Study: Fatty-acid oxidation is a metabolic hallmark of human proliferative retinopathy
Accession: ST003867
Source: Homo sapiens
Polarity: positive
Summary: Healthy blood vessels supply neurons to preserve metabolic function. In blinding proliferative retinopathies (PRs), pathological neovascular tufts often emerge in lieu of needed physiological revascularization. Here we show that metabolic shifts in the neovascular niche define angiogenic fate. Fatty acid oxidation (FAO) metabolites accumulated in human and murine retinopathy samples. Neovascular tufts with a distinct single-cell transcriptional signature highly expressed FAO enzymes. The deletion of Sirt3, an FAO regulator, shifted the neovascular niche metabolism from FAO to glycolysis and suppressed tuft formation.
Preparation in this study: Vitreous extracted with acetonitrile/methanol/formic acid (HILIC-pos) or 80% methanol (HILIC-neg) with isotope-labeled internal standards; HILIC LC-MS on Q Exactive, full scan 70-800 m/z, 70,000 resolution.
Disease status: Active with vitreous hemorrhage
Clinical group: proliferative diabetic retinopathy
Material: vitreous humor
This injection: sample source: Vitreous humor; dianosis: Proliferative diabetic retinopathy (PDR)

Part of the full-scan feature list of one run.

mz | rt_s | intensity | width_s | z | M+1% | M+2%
150.825 | 520 | 9.9e4 | 6 | - | - | -
327.985 | 520 | 9.6e4 | 4 | - | - | -
270.945 | 520 | 9.5e4 | 4 | - | - | -
314.953 | 520 | 9.3e4 | 4 | 1 | 26 | 25
243.000 | 520 | 9.8e5 | 4 | 1 | 10 | 12
224.990 | 520 | 4.5e5 | 4 | 1 | 11 | 17
255.091 | 520 | 4.0e5 | 4 | - | - | -
309.974 | 520 | 3.9e5 | 4 | 1 | 34 | 36
141.051 | 520 | 3.2e5 | 5 | 1 | 18 | 14
286.958 | 520 | 3.0e5 | 4 | 1 | 32 | 35
268.960 | 520 | 2.9e5 | 7 | 1 | 19 | -
337.969 | 520 | 2.5e5 | 4 | 1 | 30 | 45
83.039 | 520 | 2.1e5 | 5 | - | - | -
268.013 | 520 | 2.1e5 | 4 | - | - | -
200.973 | 520 | 2.0e5 | 5 | - | - | -
355.980 | 520 | 2.0e5 | 4 | - | - | -
423.955 | 520 | 1.7e5 | 4 | - | - | -
218.984 | 520 | 1.7e5 | 4 | - | - | -
269.011 | 520 | 1.5e5 | 4 | - | - | -
400.939 | 520 | 1.4e5 | 4 | 1 | 43 | 43
182.962 | 520 | 1.3e5 | 5 | - | - | -
165.113 | 520 | 1.3e5 | 13 | - | - | -
155.030 | 520 | 1.2e5 | 5 | - | - | -
180.073 | 520 | 9.6e4 | 3 | - | - | -
357.977 | 520 | 9.4e4 | 5 | - | - | -
129.020 | 521 | 1.6e6 | 3 | 1 | 8 | 3
83.037 | 521 | 4.3e5 | 5 | - | - | -
171.043 | 521 | 3.5e5 | 5 | - | - | -
165.051 | 521 | 1.1e5 | 5 | - | - | -
170.049 | 521 | 1.1e5 | 5 | - | - | -
250.950 | 521 | 9.8e4 | 7 | - | - | -
155.106 | 521 | 9.7e4 | 23 | - | - | -
262.128 | 521 | 7.8e5 | 5 | 1 | 11 | -
144.102 | 521 | 6.0e5 | 5 | 1 | 8 | -
323.091 | 521 | 1.3e5 | 6 | - | - | -
129.066 | 522 | 1.5e6 | 4 | 1 | 5 | -
262.165 | 522 | 3.3e5 | 5 | 1 | 16 | -
163.123 | 522 | 6.5e5 | 5 | 1 | 10 | -
245.161 | 523 | 2.5e5 | 4 | - | - | -
146.092 | 524 | 2.8e5 | 4 | - | - | -
141.000 | 524 | 8.7e5 | 5 | - | - | -
260.149 | 524 | 2.7e5 | 4 | - | - | -
166.053 | 524 | 1.6e5 | 5 | - | - | -
203.139 | 524 | 1.1e5 | 4 | - | - | -
214.085 | 524 | 9.8e4 | 4 | - | - | -
280.993 | 525 | 3.8e5 | 4 | 1 | 9 | 20
266.927 | 525 | 1.1e5 | 3 | - | - | -
168.016 | 526 | 1.1e6 | 2 | - | - | -
239.966 | 526 | 7.6e5 | 4 | 1 | 6 | 16
81.520 | 526 | 3.8e5 | 2 | - | - | -
257.977 | 526 | 3.2e5 | 4 | 1 | 12 | -
216.950 | 526 | 2.2e5 | 4 | - | - | -
198.940 | 526 | 1.5e5 | 5 | - | - | -
240.967 | 526 | 1.0e5 | 3 | - | - | -
214.084 | 526 | 1.0e5 | 8 | - | - | -
176.128 | 526 | 3.2e5 | 7 | - | - | -
250.178 | 526 | 2.4e5 | 17 | - | - | -
266.152 | 526 | 1.6e5 | 5 | - | - | -
173.081 | 526 | 1.2e5 | 36 | - | - | -
214.095 | 526 | 1.1e5 | 21 | - | - | -
144.982 | 527 | 1.4e6 | 38 | - | - | -
167.017 | 527 | 2.4e5 | 4 | - | - | -
172.133 | 527 | 1.2e5 | 9 | - | - | -
369.924 | 527 | 1.0e5 | 3 | - | - | -
330.170 | 527 | 4.1e5 | 5 | 2 | 42 | -
204.113 | 527 | 3.5e5 | 5 | - | - | -
88.023 | 527 | 1.5e5 | 5 | - | - | -
128.982 | 527 | 1.3e5 | 6 | - | - | -
129.052 | 527 | 1.2e5 | 5 | - | - | -
426.928 | 527 | 1.1e5 | 5 | - | - | -
344.228 | 527 | 1.0e5 | 27 | - | - | -
328.898 | 527 | 9.4e4 | 5 | - | - | -
122.547 | 528 | 1.3e6 | 7 | - | - | -
99.531 | 528 | 1.1e6 | 8 | - | - | -
474.833 | 528 | 6.2e5 | 6 | 1 | 8 | -
79.018 | 528 | 5.5e5 | 8 | - | - | -
88.952 | 528 | 3.9e5 | 6 | - | - | -
218.910 | 528 | 3.7e5 | 6 | - | - | -
250.938 | 528 | 3.3e5 | 6 | - | - | -
97.991 | 528 | 2.8e5 | 7 | - | - | -
339.068 | 528 | 2.5e5 | 7 | - | - | -
112.978 | 528 | 1.8e5 | 9 | - | - | -
604.791 | 528 | 1.6e5 | 7 | - | - | -
230.186 | 528 | 1.5e5 | 4 | - | - | -
275.912 | 528 | 1.2e5 | 6 | - | - | -
492.844 | 528 | 1.2e5 | 3 | - | - | -
524.815 | 528 | 1.1e5 | 4 | - | - | -
176.554 | 528 | 1.1e5 | 4 | - | - | -
478.826 | 528 | 1.1e5 | 4 | - | - | -
608.767 | 528 | 1.1e5 | 4 | - | - | -
277.948 | 528 | 1.1e5 | 6 | - | - | -
270.919 | 528 | 1.0e5 | 4 | - | - | -
380.896 | 528 | 9.3e4 | 3 | - | - | -
185.023 | 528 | 1.4e6 | 9 | - | - | -
282.905 | 528 | 9.3e5 | 16 | - | - | -
362.886 | 528 | 8.1e5 | 5 | - | - | -
152.947 | 528 | 5.8e5 | 15 | - | - | -
70.013 | 528 | 4.7e5 | 4 | - | - | -
203.793 | 528 | 4.2e5 | 3 | - | - | -
193.974 | 528 | 3.1e5 | 14 | - | - | -
300.915 | 528 | 2.0e5 | 13 | - | - | -
203.790 | 528 | 1.7e5 | 5 | - | - | -
316.052 | 528 | 1.5e5 | 3 | - | - | -
298.042 | 528 | 1.5e5 | 6 | - | - | -
348.868 | 528 | 1.2e5 | 4 | - | - | -
139.018 | 528 | 1.1e5 | 4 | - | - | -
104.030 | 528 | 1.1e5 | 5 | - | - | -
300.963 | 528 | 1.0e5 | 3 | - | - | -
121.966 | 528 | 9.3e4 | 23 | - | - | -
111.039 | 529 | 1.4e6 | 8 | - | - | -
385.902 | 529 | 1.2e6 | 6 | - | - | -
205.120 | 529 | 8.8e5 | 5 | 1 | 6 | -
259.937 | 529 | 4.9e5 | 5 | - | - | -
147.990 | 529 | 1.7e5 | 6 | - | - | -
403.912 | 529 | 1.6e5 | 6 | - | - | -
236.921 | 529 | 1.6e5 | 5 | - | - | -
183.005 | 529 | 1.3e5 | 5 | - | - | -
162.007 | 529 | 1.3e5 | 8 | - | - | -
154.005 | 529 | 1.3e5 | 5 | - | - | -
515.859 | 529 | 1.2e5 | 7 | - | - | -
111.541 | 529 | 1.1e5 | 8 | - | - | -
734.748 | 529 | 1.1e5 | 4 | - | - | -
226.105 | 530 | 1.5e6 | 5 | 1 | 8 | -
171.006 | 530 | 8.3e5 | 9 | - | - | -
102.970 | 530 | 2.8e5 | 8 | - | - | -
94.065 | 530 | 2.5e5 | 6 | - | - | -
323.931 | 530 | 2.4e5 | 14 | - | - | -
288.075 | 530 | 2.3e5 | 3 | - | - | -
123.049 | 530 | 1.8e5 | 3 | - | - | -
188.062 | 530 | 1.2e5 | 5 | - | - | -
242.079 | 530 | 4.5e5 | 6 | - | - | -
102.535 | 530 | 3.6e5 | 8 | - | - | -
394.858 | 530 | 2.5e5 | 12 | - | - | -
91.027 | 530 | 2.4e5 | 7 | - | - | -
168.010 | 531 | 2.8e5 | 9 | - | - | -
126.983 | 531 | 2.5e5 | 8 | - | - | -
412.863 | 531 | 2.0e5 | 12 | - | - | -
133.976 | 531 | 2.0e5 | 6 | - | - | -
151.096 | 531 | 1.6e5 | 44 | - | - | -
167.008 | 531 | 1.3e5 | 7 | - | - | -
202.713 | 531 | 1.1e5 | 2 | - | - | -
158.117 | 531 | 9.4e4 | 6 | - | - | -
430.873 | 531 | 9.3e4 | 4 | - | - | -
173.078 | 531 | 9.4e4 | 7 | - | - | -
205.130 | 532 | 2.7e5 | 7 | - | - | -
157.083 | 532 | 1.5e5 | 12 | - | - | -
209.043 | 532 | 1.4e5 | 9 | - | - | -
166.086 | 532 | 1.4e5 | 7 | - | - | -
103.956 | 532 | 1.2e5 | 8 | - | - | -
177.055 | 532 | 1.0e5 | 2 | - | - | -
146.117 | 532 | 8.4e5 | 2 | - | - | -
126.989 | 533 | 1.3e6 | 2 | - | - | -
125.989 | 533 | 3.9e5 | 3 | - | - | -
83.060 | 534 | 5.7e5 | 30 | - | - | -
100.112 | 534 | 1.5e5 | 12 | - | - | -
129.052 | 534 | 1.3e5 | 8 | - | - | -
214.085 | 535 | 1.0e5 | 4 | - | - | -
147.121 | 536 | 4.8e5 | 4 | 1 | 5 | -
229.129 | 536 | 1.2e5 | 5 | - | - | -
141.000 | 536 | 8.7e5 | 10 | 1 | 8 | -
176.011 | 536 | 2.2e5 | 4 | - | - | -
160.037 | 536 | 2.1e5 | 4 | - | - | -
102.091 | 536 | 1.2e5 | 6 | - | - | -
214.095 | 536 | 1.1e5 | 7 | - | - | -
203.139 | 536 | 9.7e4 | 4 | - | - | -
416.840 | 537 | 9.4e4 | 6 | - | - | -
141.066 | 537 | 8.1e5 | 4 | 1 | 10 | -
81.520 | 537 | 1.8e5 | 6 | - | - | -
123.092 | 538 | 6.9e5 | 8 | - | - | -
200.068 | 538 | 6.3e5 | 5 | - | - | -
111.020 | 538 | 1.0e5 | 2 | - | - | -
214.084 | 538 | 1.1e5 | 8 | - | - | -
109.101 | 538 | 9.4e4 | 9 | - | - | -
102.091 | 539 | 2.3e5 | 4 | - | - | -
161.114 | 539 | 1.7e5 | 4 | - | - | -
163.109 | 539 | 1.2e6 | 6 | 1 | 9 | -
161.879 | 539 | 6.1e5 | 5 | - | - | -
350.892 | 539 | 3.5e5 | 19 | - | - | -
345.199 | 539 | 3.1e5 | 3 | - | - | -
323.217 | 539 | 3.1e5 | 4 | - | - | -
161.877 | 539 | 2.5e5 | 6 | - | - | -
117.091 | 539 | 9.4e4 | 5 | - | - | -
162.347 | 540 | 9.6e5 | 5 | 1 | 5 | -
125.021 | 540 | 3.5e5 | 6 | - | - | -
212.074 | 540 | 3.2e5 | 118 | - | - | -
353.219 | 540 | 3.0e5 | 6 | - | - | -
103.039 | 540 | 1.9e5 | 6 | - | - | -
161.785 | 540 | 1.6e5 | 2 | - | - | -
215.089 | 540 | 1.4e5 | 35 | - | - | -
85.028 | 540 | 1.3e5 | 3 | - | - | -
162.118 | 541 | 8.6e5 | 3 | - | - | -
162.122 | 541 | 5.9e5 | 3 | - | - | -
223.988 | 541 | 1.8e5 | 200 | - | - | -
152.070 | 541 | 1.3e5 | 3 | - | - | -
141.000 | 541 | 8.0e5 | 10 | - | - | -
188.128 | 541 | 7.3e5 | 5 | 1 | 6 | -
176.128 | 541 | 6.0e5 | 5 | - | - | -
79.021 | 541 | 1.6e5 | 15 | - | - | -
301.173 | 542 | 7.2e5 | 4 | 1 | 15 | -
230.140 | 542 | 9.5e4 | 7 | - | - | -
269.124 | 542 | 9.5e4 | 4 | - | - | -
162.110 | 543 | 1.3e6 | 3 | - | - | -
86.060 | 543 | 1.2e5 | 2 | - | - | -
279.191 | 543 | 4.3e5 | 5 | - | - | -
140.962 | 543 | 2.6e5 | 23 | - | - | -
214.084 | 543 | 1.1e5 | 4 | - | - | -
220.934 | 544 | 2.8e5 | 15 | - | - | -
273.121 | 544 | 1.2e5 | 3 | - | - | -
235.165 | 544 | 3.6e5 | 4 | - | - | -
118.712 | 544 | 1.1e5 | 2 | - | - | -
115.095 | 544 | 1.0e5 | 3 | - | - | -
214.094 | 545 | 1.0e5 | 14 | - | - | -
206.117 | 547 | 1.4e5 | 6 | - | - | -
146.980 | 548 | 6.2e5 | 51 | - | - | -
220.118 | 548 | 1.2e5 | 5 | - | - | -
141.000 | 548 | 9.1e5 | 12 | - | - | -
173.081 | 548 | 1.0e5 | 18 | - | - | -
83.060 | 549 | 4.6e5 | 3 | - | - | -
250.178 | 549 | 2.0e5 | 9 | 1 | 16 | -
217.107 | 549 | 6.7e5 | 20 | - | - | -
245.150 | 549 | 1.4e5 | 5 | - | - | -
241.031 | 550 | 5.9e5 | 8 | 1 | 8 | 8
214.095 | 550 | 1.1e5 | 17 | - | - | -
144.982 | 551 | 1.4e6 | 12 | - | - | -
118.065 | 551 | 6.8e5 | 9 | - | - | -
114.091 | 552 | 7.7e5 | 9 | - | - | -
146.980 | 552 | 5.9e5 | 7 | - | - | -
214.084 | 552 | 9.8e4 | 13 | - | - | -
288.922 | 552 | 2.3e5 | 14 | - | - | -
83.060 | 553 | 5.5e5 | 4 | - | - | -
70.065 | 554 | 1.2e5 | 2 | - | - | -
175.115 | 555 | 4.4e5 | 3 | - | - | -
175.113 | 555 | 1.7e5 | 3 | - | - | -
254.092 | 555 | 1.2e5 | 6 | - | - | -
292.198 | 555 | 1.1e5 | 6 | - | - | -
349.041 | 555 | 9.6e4 | 7 | - | - | -
176.116 | 556 | 1.0e6 | 6 | 1 | 7 | -
157.108 | 556 | 1.7e5 | 3 | - | - | -
387.177 | 556 | 1.2e5 | 5 | 1 | 21 | -
409.159 | 556 | 1.1e5 | 4 | - | - | -
158.092 | 556 | 7.0e5 | 6 | 1 | 7 | -
130.097 | 556 | 6.7e5 | 6 | 1 | 5 | -
371.212 | 556 | 4.8e5 | 4 | 1 | 15 | -
100.076 | 556 | 4.6e5 | 97 | 1 | 7 | -
349.230 | 556 | 4.5e5 | 4 | 1 | 14 | -
179.090 | 556 | 3.0e5 | 6 | - | - | -
213.075 | 556 | 3.0e5 | 5 | - | - | -
259.071 | 556 | 2.6e5 | 5 | 1 | 10 | -
175.383 | 556 | 1.6e5 | 6 | - | - | -
174.857 | 556 | 1.0e5 | 7 | - | - | -
219.083 | 557 | 6.7e5 | 6 | 1 | 6 | -
300.098 | 557 | 9.7e4 | 5 | - | - | -
281.053 | 557 | 2.8e5 | 6 | - | - | -
393.194 | 557 | 1.1e5 | 4 | - | - | -
276.101 | 558 | 1.8e5 | 5 | - | - | -
217.154 | 558 | 3.6e5 | 5 | 1 | 13 | -
189.134 | 559 | 1.5e6 | 6 | - | - | -
146.980 | 559 | 5.0e5 | 295 | - | - | -
141.000 | 560 | 9.2e5 | 9 | - | - | -
84.960 | 560 | 1.0e6 | 5 | - | - | -
112.087 | 560 | 1.8e5 | 6 | - | - | -
190.138 | 560 | 1.0e5 | 7 | - | - | -
332.229 | 561 | 1.6e5 | 4 | - | - | -
115.087 | 561 | 1.3e6 | 3 | 1 | 6 | 5
212.103 | 561 | 9.2e5 | 5 | 1 | 12 | -
217.049 | 561 | 2.3e5 | 5 | - | - | -
166.084 | 562 | 1.2e6 | 4 | 1 | 6 | -
70.065 | 562 | 7.3e5 | 4 | 1 | 3 | -
287.196 | 562 | 4.6e5 | 3 | 1 | 15 | -
177.061 | 563 | 4.6e5 | 6 | 1 | 5 | -
307.019 | 563 | 1.3e5 | 6 | - | - | -
214.085 | 563 | 1.2e5 | 15 | - | - | -
144.105 | 563 | 1.0e6 | 4 | - | - | -
144.106 | 563 | 4.7e5 | 3 | - | - | -
182.058 | 563 | 2.0e5 | 5 | - | - | -
84.960 | 564 | 8.6e5 | 4 | - | - | -
83.060 | 564 | 4.9e5 | 6 | - | - | -
239.031 | 564 | 1.9e5 | 6 | - | - | -
250.178 | 565 | 9.7e4 | 8 | - | - | -
130.086 | 565 | 1.3e6 | 2 | - | - | -
83.060 | 566 | 5.2e5 | 2 | - | - | -
84.081 | 566 | 3.4e5 | 2 | - | - | -
141.113 | 566 | 4.7e5 | 5 | 1 | 8 | -
155.079 | 566 | 3.2e5 | 8 | - | - | -
321.035 | 566 | 9.6e4 | 3 | - | - | -
367.143 | 566 | 9.3e4 | 4 | - | - | -
217.107 | 567 | 6.7e5 | 19 | - | - | -
110.071 | 567 | 1.2e6 | 2 | - | - | -
70.065 | 567 | 6.1e5 | 5 | - | - | -
134.100 | 567 | 1.7e5 | 9 | - | - | -
200.040 | 568 | 1.9e5 | 4 | - | - | -
226.086 | 568 | 1.8e5 | 8 | - | - | -
118.065 | 568 | 7.1e5 | 56 | - | - | -
112.076 | 568 | 1.2e5 | 5 | - | - | -
207.051 | 568 | 9.8e4 | 7 | - | - | -
152.071 | 568 | 9.6e4 | 116 | - | - | -
144.982 | 569 | 9.6e5 | 2 | - | - | -
331.165 | 569 | 4.3e5 | 5 | 1 | 14 | -
148.110 | 569 | 3.3e5 | 5 | - | - | -
521.235 | 569 | 2.2e5 | 4 | 1 | 17 | -
85.084 | 569 | 2.2e5 | 4 | - | - | -
477.271 | 569 | 2.2e5 | 4 | 1 | 21 | -
527.252 | 569 | 1.5e5 | 4 | - | - | -
499.253 | 569 | 1.5e5 | 4 | 1 | 24 | -
347.137 | 569 | 1.2e5 | 5 | - | - | -
147.316 | 569 | 1.2e5 | 5 | - | - | -
214.084 | 569 | 1.2e5 | 9 | - | - | -
231.065 | 569 | 5.6e5 | 6 | - | - | -
359.164 | 569 | 2.5e5 | 6 | 1 | 14 | -
215.139 | 569 | 2.4e5 | 15 | 1 | 15 | -
353.147 | 569 | 2.1e5 | 6 | 1 | 14 | -
101.107 | 569 | 1.8e5 | 4 | - | - | -
132.077 | 570 | 1.4e5 | 10 | - | - | -
189.134 | 570 | 1.0e6 | 5 | - | - | -
204.134 | 570 | 1.8e5 | 5 | - | - | -
157.074 | 570 | 1.6e5 | 10 | - | - | -
194.033 | 570 | 1.4e5 | 10 | - | - | -
130.090 | 570 | 1.1e5 | 3 | - | - | -
147.118 | 570 | 9.8e4 | 5 | - | - | -
226.116 | 571 | 2.5e5 | 4 | - | - | -
253.047 | 571 | 1.9e5 | 10 | - | - | -
248.113 | 571 | 1.3e5 | 4 | - | - | -
114.066 | 571 | 1.2e5 | 75 | - | - | -
340.129 | 571 | 1.0e5 | 7 | - | - | -
72.081 | 571 | 6.0e5 | 5 | 1 | 4 | -
189.135 | 572 | 1.3e6 | 5 | 1 | 7 | -
157.080 | 572 | 9.5e5 | 4 | - | - | -
214.118 | 572 | 1.4e5 | 4 | - | - | -
156.073 | 572 | 1.1e5 | 7 | - | - | -
205.155 | 572 | 9.8e4 | 5 | - | - | -
200.041 | 573 | 3.9e5 | 13 | 1 | 7 | -
166.086 | 575 | 4.3e5 | 3 | 1 | 10 | -
84.960 | 576 | 6.6e5 | 15 | - | - | -
240.029 | 576 | 1.3e5 | 12 | - | - | -
217.155 | 576 | 1.3e5 | 5 | - | - | -
203.139 | 577 | 2.1e5 | 5 | - | - | -
191.139 | 578 | 3.4e5 | 5 | 1 | 9 | 6
141.000 | 579 | 9.2e5 | 37 | - | - | -
217.107 | 579 | 7.2e5 | 10 | - | - | -
214.085 | 581 | 1.0e5 | 7 | - | - | -
114.091 | 584 | 8.2e5 | 37 | - | - | -
302.135 | 586 | 1.2e5 | 9 | - | - | -
217.107 | 588 | 6.6e5 | 5 | - | - | -
84.960 | 588 | 5.9e5 | 15 | - | - | -
204.147 | 588 | 1.4e5 | 5 | - | - | -
172.108 | 588 | 9.6e4 | 4 | - | - | -
161.128 | 588 | 1.6e6 | 6 | 1 | 7 | -
126.103 | 588 | 2.6e5 | 6 | 1 | 6 | -
214.084 | 589 | 1.0e5 | 8 | - | - | -
144.982 | 590 | 9.7e5 | 114 | - | - | -
178.086 | 594 | 9.7e5 | 5 | 1 | 9 | -
265.112 | 597 | 5.6e5 | 5 | 1 | 12 | 5
214.084 | 597 | 1.1e5 | 13 | - | - | -
122.071 | 598 | 2.3e5 | 5 | - | - | -
216.085 | 598 | 6.8e5 | 168 | - | - | -
217.107 | 598 | 6.5e5 | 8 | - | - | -
229.155 | 599 | 7.4e5 | 4 | - | - | -
90.977 | 599 | 1.2e5 | 157 | - | - | -
188.176 | 601 | 9.0e5 | 9 | 1 | 10 | -
217.107 | 601 | 7.2e5 | 4 | - | - | -
175.119 | 601 | 6.2e5 | 25 | - | - | -
220.934 | 601 | 1.4e5 | 170 | - | - | -
214.085 | 602 | 9.7e4 | 11 | - | - | -
152.947 | 603 | 1.2e5 | 149 | - | - | -
84.960 | 604 | 4.8e5 | 4 | - | - | -
229.155 | 604 | 7.6e5 | 4 | - | - | -
214.084 | 605 | 1.1e5 | 11 | - | - | -
217.107 | 606 | 6.6e5 | 6 | - | - | -
288.922 | 606 | 1.8e5 | 133 | - | - | -
244.111 | 606 | 9.8e4 | 5 | - | - | -
161.128 | 608 | 1.9e5 | 6 | - | - | -
229.155 | 609 | 7.0e5 | 2 | - | - | -
132.077 | 610 | 1.3e5 | 4 | - | - | -
241.155 | 610 | 5.7e5 | 29 | 1 | 13 | -
114.091 | 611 | 7.8e5 | 29 | - | - | -
149.023 | 611 | 7.2e5 | 105 | - | - | -
217.107 | 611 | 7.1e5 | 12 | - | - | -
229.155 | 611 | 7.2e5 | 3 | - | - | -
167.013 | 613 | 1.1e6 | 95 | - | - | -
178.086 | 616 | 3.1e5 | 5 | 1 | 10 | -
214.084 | 616 | 1.2e5 | 8 | - | - | -
214.085 | 617 | 1.0e5 | 8 | - | - | -
132.077 | 617 | 1.1e5 | 4 | - | - | -
162.112 | 618 | 6.6e5 | 26 | - | - | -
84.960 | 620 | 4.6e5 | 60 | - | - | -
214.084 | 620 | 1.2e5 | 6 | - | - | -
217.107 | 623 | 6.4e5 | 4 | - | - | -
118.065 | 625 | 6.9e5 | 65 | - | - | -
100.076 | 625 | 4.3e5 | 86 | - | - | -
217.107 | 625 | 7.7e5 | 4 | - | - | -
149.023 | 625 | 7.2e5 | 72 | - | - | -
252.134 | 625 | 2.3e5 | 5 | 1 | 12 | -
214.084 | 625 | 1.2e5 | 6 | - | - | -
141.000 | 626 | 1.0e6 | 99 | - | - | -
154.134 | 626 | 3.9e5 | 5 | 1 | 7 | -
220.106 | 626 | 1.0e6 | 6 | 1 | 8 | -
236.080 | 626 | 2.5e5 | 6 | 1 | 10 | 9
192.074 | 629 | 1.6e5 | 20 | - | - | -
214.084 | 629 | 1.1e5 | 9 | - | - | -
104.107 | 630 | 9.9e5 | 3 | - | - | -
